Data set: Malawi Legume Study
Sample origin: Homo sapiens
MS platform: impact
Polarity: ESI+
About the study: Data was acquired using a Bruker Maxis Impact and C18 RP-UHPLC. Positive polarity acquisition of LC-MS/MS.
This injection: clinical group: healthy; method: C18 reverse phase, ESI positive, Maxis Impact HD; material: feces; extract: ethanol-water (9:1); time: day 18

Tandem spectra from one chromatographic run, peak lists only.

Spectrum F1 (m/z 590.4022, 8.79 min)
ProductMz	relative abundance
81.033	9
131.086	4
174.953	4
233.175	13
252.880	5
273.166	6
284.812	4
284.950	5
293.227	6
347.310	4
352.795	12
352.896	4
354.895	7
388.855	4
453.277	5
456.754	5
476.898	5
481.736	4
503.347	5
554.375	4
570.484	5
586.920	4
587.502	10
587.545	85
588.380	6
588.473	6
588.556	44
590.400	100

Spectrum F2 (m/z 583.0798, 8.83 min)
ProductMz	relative abundance
107.967	43
117.091	100
140.069	30
156.092	25
157.104	26
184.889	31
186.119	27
190.971	27
229.153	46
233.180	26
247.836	28
248.823	27
280.260	42
284.816	32
287.122	28
302.201	28
311.714	30
315.874	26
389.251	31
415.219	28
437.801	33
447.024	26
470.821	32
547.381	32
580.674	26
581.283	30
581.410	39
581.531	39

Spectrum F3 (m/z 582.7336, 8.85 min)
ProductMz	relative abundance
81.033	79
115.079	51
117.962	38
133.974	41
175.137	75
176.137	38
186.117	90
188.895	41
190.902	49
195.953	38
211.117	49
214.137	39
227.814	75
246.113	38
248.862	61
255.156	38
273.181	41
282.285	100
345.779	59
351.330	52
378.824	48
380.759	48
413.759	57
414.229	39
447.786	46
525.432	38
544.364	51
580.588	41

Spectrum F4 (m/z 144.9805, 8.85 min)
ProductMz	relative abundance
116.975	5
119.975	5
121.966	100
123.950	5
131.963	27
144.984	35

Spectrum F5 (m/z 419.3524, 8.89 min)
ProductMz	relative abundance
80.947	29
82.943	5
85.104	7
141.051	8
153.055	100
154.060	5
167.034	4
191.911	6
208.919	7
216.926	16
226.953	9
282.830	6
313.215	4
321.147	4
327.172	6
374.995	4
382.687	4
402.042	7
417.321	6
419.356	53

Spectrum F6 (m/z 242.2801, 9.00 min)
ProductMz	relative abundance
107.969	3
113.135	4
129.053	8
133.966	4
184.885	13
200.149	8
223.134	7
233.900	5
242.284	100

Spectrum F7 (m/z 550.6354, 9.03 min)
ProductMz	relative abundance
90.979	35
135.115	38
157.029	38
184.887	97
260.243	26
262.247	27
265.164	30
289.806	32
298.338	100
299.340	28
313.023	30
313.278	27
321.861	27
340.798	53
380.717	28
390.337	28
396.882	36
420.790	31
431.034	32
508.681	30
509.949	27
529.041	27
531.318	27
533.746	28
534.479	35
535.490	65
536.487	35
548.600	27

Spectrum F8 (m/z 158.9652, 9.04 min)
ProductMz	relative abundance
90.976	100
135.972	13
156.988	6

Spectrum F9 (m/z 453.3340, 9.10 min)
ProductMz	relative abundance
82.942	5
90.977	13
158.961	5
169.038	5
177.093	5
184.097	5
184.890	21
185.892	5
187.036	57
205.027	4
216.095	3
216.919	6
218.919	13
226.951	7
242.847	5
257.084	6
284.830	3
285.826	7
303.828	3
310.308	7
315.030	3
317.924	5
338.238	3
394.128	4
436.418	10
437.269	3
451.291	6
453.331	100

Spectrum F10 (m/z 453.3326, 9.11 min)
ProductMz	relative abundance
80.948	4
81.068	3
106.051	4
139.115	3
142.017	3
148.932	4
174.031	3
184.129	4
184.892	4
187.036	23
205.048	6
216.923	9
217.926	3
218.923	3
220.978	3
252.864	6
253.233	3
253.874	3
284.299	4
286.812	3
320.129	3
337.855	4
342.784	3
361.347	3
385.762	3
387.948	3
389.236	3
453.332	100

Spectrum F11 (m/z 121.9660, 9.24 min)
ProductMz	relative abundance
104.955	7
105.071	3
113.964	5
121.967	100

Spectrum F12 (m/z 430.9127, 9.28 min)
ProductMz	relative abundance
83.087	6
85.058	7
85.104	7
90.977	35
139.078	5
139.147	9
151.078	6
158.962	36
165.068	5
165.093	24
182.894	5
190.901	5
201.122	10
202.893	9
203.050	5
204.117	5
205.127	5
226.898	12
226.951	100
227.953	7
257.187	7
260.974	5
273.791	5
294.947	6
363.194	9
412.361	7
429.299	23
429.375	22

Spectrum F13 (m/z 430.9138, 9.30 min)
ProductMz	relative abundance
90.977	19
112.075	5
137.091	5
149.022	4
158.962	7
165.090	13
166.098	4
201.016	4
226.951	100
267.123	6
362.916	6
428.241	7
429.245	5
429.287	7
429.323	13
429.370	38

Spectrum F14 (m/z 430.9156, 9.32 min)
ProductMz	relative abundance
90.978	61
122.070	6
158.959	13
165.092	25
177.088	19
184.888	21
191.113	13
199.070	5
217.085	6
218.913	6
219.137	5
226.804	12
226.953	100
226.983	9
228.960	5
234.161	7
238.075	6
238.983	6
240.234	7
260.147	6
268.067	5
345.280	7
361.159	9
366.141	5
428.289	5
429.282	14
429.324	16
429.377	13

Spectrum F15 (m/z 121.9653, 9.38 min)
ProductMz	relative abundance
121.966	100

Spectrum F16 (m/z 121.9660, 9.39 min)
ProductMz	relative abundance
98.953	5
121.966	100

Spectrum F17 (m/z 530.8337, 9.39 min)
ProductMz	relative abundance
80.948	4
90.977	20
105.000	6
158.962	19
159.966	5
190.898	13
192.901	4
193.014	4
195.968	5
208.902	4
217.079	4
226.951	100
227.952	9
255.054	4
264.265	5
265.970	4
284.815	7
294.938	7
320.857	6
320.891	4
326.951	4
328.126	6
362.928	8
363.821	6
384.792	5
463.274	6

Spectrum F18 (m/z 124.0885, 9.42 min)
ProductMz	relative abundance
77.012	1
82.065	1
83.063	1
84.054	1
107.060	1
115.966	1
124.086	100

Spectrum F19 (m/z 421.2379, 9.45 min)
ProductMz	relative abundance
80.024	8
90.980	4
132.971	5
146.982	5
158.965	5
184.887	6
190.897	5
195.101	5
203.041	5
216.926	6
216.979	6
221.036	7
221.060	8
239.107	8
255.060	5
283.081	5
284.783	5
284.812	6
294.937	6
321.146	12
322.261	6
340.950	5
352.825	5
352.955	5
355.047	5
418.968	5
419.302	6
421.234	100

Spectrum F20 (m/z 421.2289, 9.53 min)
ProductMz	relative abundance
90.976	27
146.982	16
149.019	6
181.078	4
195.121	6
199.065	8
216.920	32
218.915	14
219.075	6
222.095	6
226.944	7
235.025	5
252.966	5
269.814	5
287.158	6
305.956	4
308.835	4
321.140	6
350.800	7
350.986	5
352.806	9
419.001	6
419.120	5
419.237	7
419.279	10
419.321	14
419.353	5
421.229	100

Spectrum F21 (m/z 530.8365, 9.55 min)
ProductMz	relative abundance
90.976	25
158.964	31
190.903	7
198.030	6
200.931	4
211.200	5
218.917	4
226.953	100
227.959	8
296.990	5
311.285	5
321.130	5
362.896	5
362.939	5
365.008	4
435.010	4

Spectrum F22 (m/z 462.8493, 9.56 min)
ProductMz	relative abundance
90.976	62
122.983	5
128.953	4
158.963	100
159.966	4
162.906	4
176.975	6
178.980	4
190.023	6
190.906	6
223.925	5
226.913	6
226.950	89
282.820	8
289.911	5
290.052	5
321.067	4
324.818	6
324.963	4
326.884	5
348.972	4
348.994	5
351.174	7
352.795	4
356.975	6
460.411	4
461.299	4

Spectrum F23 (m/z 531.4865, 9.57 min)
ProductMz	relative abundance
90.976	23
158.964	43
226.951	100
294.943	4
531.484	98

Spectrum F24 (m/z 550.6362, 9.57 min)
ProductMz	relative abundance
80.950	7
119.087	2
148.934	2
158.951	6
177.040	3
184.888	2
216.901	3
216.921	7
218.905	3
226.921	3
226.950	9
237.107	2
258.892	2
274.951	2
285.962	3
298.349	6
311.006	3
319.876	3
336.912	2
341.118	2
345.230	3
346.266	3
413.266	3
460.386	3
482.989	4
547.379	3
548.356	3
550.630	100

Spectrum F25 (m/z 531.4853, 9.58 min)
ProductMz	relative abundance
90.976	9
158.963	13
226.953	51
227.951	4
531.487	100

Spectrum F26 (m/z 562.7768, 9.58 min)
ProductMz	relative abundance
90.978	55
128.952	9
158.965	100
162.020	7
184.889	15
189.023	8
209.982	10
226.032	14
226.878	10
226.952	63
245.122	8
256.955	12
264.271	7
282.277	13
288.912	8
294.869	9
360.951	8
362.930	9
398.990	9
430.046	11
432.953	10
493.002	13
514.842	12
519.545	9
559.346	11
559.515	39
560.383	15
560.524	16

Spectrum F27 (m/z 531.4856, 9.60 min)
ProductMz	relative abundance
90.977	5
158.965	8
226.950	41
227.965	2
531.487	100

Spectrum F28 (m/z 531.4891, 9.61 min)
ProductMz	relative abundance
90.977	22
158.966	26
185.788	3
200.949	6
226.913	5
226.952	56
529.435	2
531.484	100

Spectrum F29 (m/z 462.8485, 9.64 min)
ProductMz	relative abundance
90.977	68
91.977	7
108.988	6
120.966	5
140.068	5
158.812	4
158.962	40
163.040	5
175.954	4
182.899	7
191.030	6
221.114	7
222.937	8
226.951	100
227.960	5
258.949	4
295.157	6
298.987	4
315.187	5
326.870	5
347.924	7
348.916	6
379.344	7
395.023	4
405.265	5
461.192	5

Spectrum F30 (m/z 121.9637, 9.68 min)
ProductMz	relative abundance
121.076	5
121.932	6
121.967	100
122.095	4

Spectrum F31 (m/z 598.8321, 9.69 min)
ProductMz	relative abundance
90.976	21
147.015	7
158.965	52
184.884	6
191.035	8
200.932	6
200.957	6
203.026	7
203.052	6
218.919	6
226.950	100
258.885	7
284.804	6
294.936	20
295.080	6
302.869	7
313.320	6
345.238	12
360.271	10
362.926	51
365.827	7
416.979	10
422.972	6
430.928	15
488.041	5
559.497	8
596.268	6
596.389	17

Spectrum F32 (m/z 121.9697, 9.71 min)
ProductMz	relative abundance
82.063	100
98.952	73

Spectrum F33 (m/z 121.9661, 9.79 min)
ProductMz	relative abundance
103.954	7
121.965	100

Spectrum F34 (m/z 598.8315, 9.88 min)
ProductMz	relative abundance
90.977	26
135.003	6
156.998	5
158.963	44
168.138	5
177.856	4
186.122	5
200.951	8
207.954	5
226.904	6
226.952	100
226.982	7
251.126	5
284.812	4
294.942	12
295.942	6
319.036	6
326.877	8
362.795	7
362.924	12
395.014	5
430.913	26
453.114	4
478.388	4
488.780	5
495.976	4

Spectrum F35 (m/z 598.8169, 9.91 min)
ProductMz	relative abundance
90.977	16
148.010	6
148.932	5
158.965	18
190.902	5
216.932	5
218.932	5
226.953	100
227.957	7
259.082	4
264.271	4
294.946	8
324.981	4
327.008	5
338.944	4
362.901	5
362.932	10
430.919	5
596.885	10

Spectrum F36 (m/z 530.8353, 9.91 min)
ProductMz	relative abundance
90.977	15
158.964	42
226.950	100
227.958	10
362.933	5
527.399	5

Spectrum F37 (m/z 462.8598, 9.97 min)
ProductMz	relative abundance
90.977	79
158.963	81
159.970	10
160.964	5
161.060	4
163.115	7
174.930	4
177.822	4
184.888	4
190.024	4
191.017	6
191.896	5
192.031	5
195.972	5
226.903	6
226.950	100
227.955	10
259.091	7
271.016	4
296.985	5
395.014	5
398.980	5

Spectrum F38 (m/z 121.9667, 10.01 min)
ProductMz	relative abundance
121.967	100
122.058	5
122.070	6

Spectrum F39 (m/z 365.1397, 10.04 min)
ProductMz	relative abundance
90.976	84
158.964	100
159.972	6
162.018	8
162.996	5
199.982	5
202.122	6
224.975	5
226.867	5
226.950	99
243.101	8
249.099	5
275.195	6
283.000	5
284.053	6
286.131	6
303.147	5
307.141	6
307.187	6
319.234	5
322.976	9
363.241	8
363.307	5
363.339	7

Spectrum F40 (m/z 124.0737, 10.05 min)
ProductMz	relative abundance
83.060	100
107.058	66

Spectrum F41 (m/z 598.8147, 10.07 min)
ProductMz	relative abundance
90.977	24
91.980	6
92.982	4
147.012	5
158.962	26
192.921	7
217.929	4
226.950	100
235.959	9
256.901	6
270.314	5
294.936	24
321.138	5
324.950	6
326.848	4
326.890	5
333.073	4
362.931	46
363.927	5
374.163	6
397.030	5
420.801	4
430.918	6
432.920	5
595.923	4
596.962	7

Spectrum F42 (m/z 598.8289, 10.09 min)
ProductMz	relative abundance
90.980	23
158.965	36
200.904	5
226.909	6
226.952	100
227.953	13
229.178	6
231.102	6
273.999	5
279.994	5
282.821	5
294.934	6
322.959	6
336.922	5
345.163	6
362.928	38
363.247	5
366.974	6
368.966	7
390.933	5
392.899	6
392.935	9
412.958	5
430.912	14
446.243	5
552.972	7
595.402	6
595.463	7

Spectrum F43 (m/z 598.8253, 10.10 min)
ProductMz	relative abundance
90.976	41
158.963	16
159.967	5
174.949	6
200.948	5
215.023	6
223.948	5
226.876	8
226.954	100
227.949	9
235.167	5
238.903	7
252.883	6
284.814	11
294.937	25
299.118	8
312.256	11
326.874	8
352.803	5
362.927	54
394.877	6
430.017	9
430.916	18
462.149	6
529.853	5
595.390	5
596.336	6
596.606	12

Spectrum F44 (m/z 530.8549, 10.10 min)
ProductMz	relative abundance
90.976	26
158.966	26
159.968	5
226.951	100
227.959	5
294.937	5
325.017	5
325.997	6
362.931	5
507.337	4

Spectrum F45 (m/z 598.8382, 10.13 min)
ProductMz	relative abundance
90.983	9
120.990	11
122.980	6
137.134	5
147.015	5
158.964	51
169.007	5
184.986	5
200.952	12
206.051	10
217.160	8
226.911	10
226.952	100
232.905	5
294.935	13
296.991	10
316.963	6
329.174	6
350.019	5
362.928	39
392.933	7
394.963	5
396.255	6
430.916	21
460.875	6
579.950	5
595.398	6
596.609	6

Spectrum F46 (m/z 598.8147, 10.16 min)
ProductMz	relative abundance
90.975	19
107.966	6
158.965	56
161.019	5
191.975	5
195.972	9
200.948	11
213.037	8
226.909	6
226.952	100
227.964	6
254.114	6
256.916	5
257.015	6
275.917	5
294.939	12
298.019	6
345.252	6
348.863	5
349.116	5
362.926	20
395.062	6
396.885	5
430.908	8
532.864	5
534.100	5
554.877	6
596.638	6

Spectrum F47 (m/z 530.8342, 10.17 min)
ProductMz	relative abundance
90.977	17
158.964	19
226.950	100
227.954	4
294.937	7
326.948	4
362.924	6

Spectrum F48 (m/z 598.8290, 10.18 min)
ProductMz	relative abundance
90.978	6
158.964	17
200.955	4
226.951	100
256.969	5
294.939	14
297.013	4
362.925	30
363.930	5
430.916	8
463.119	5
596.867	5

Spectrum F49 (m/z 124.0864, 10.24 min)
ProductMz	relative abundance
121.969	1
124.087	100

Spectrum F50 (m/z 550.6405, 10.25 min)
ProductMz	relative abundance
90.979	74
107.969	24
158.963	42
190.910	27
193.958	30
213.009	43
216.923	36
220.948	29
226.952	100
232.891	22
235.958	45
254.171	24
255.059	34
280.905	28
298.348	85
343.871	37
344.221	27
344.938	30
369.011	25
379.914	25
441.098	31
477.170	31
480.057	33
511.008	27
547.352	31
547.376	39
548.379	31
548.640	40

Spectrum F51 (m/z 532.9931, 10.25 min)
ProductMz	relative abundance
83.086	4
90.977	25
158.966	29
176.974	6
222.958	5
226.951	100
531.388	11
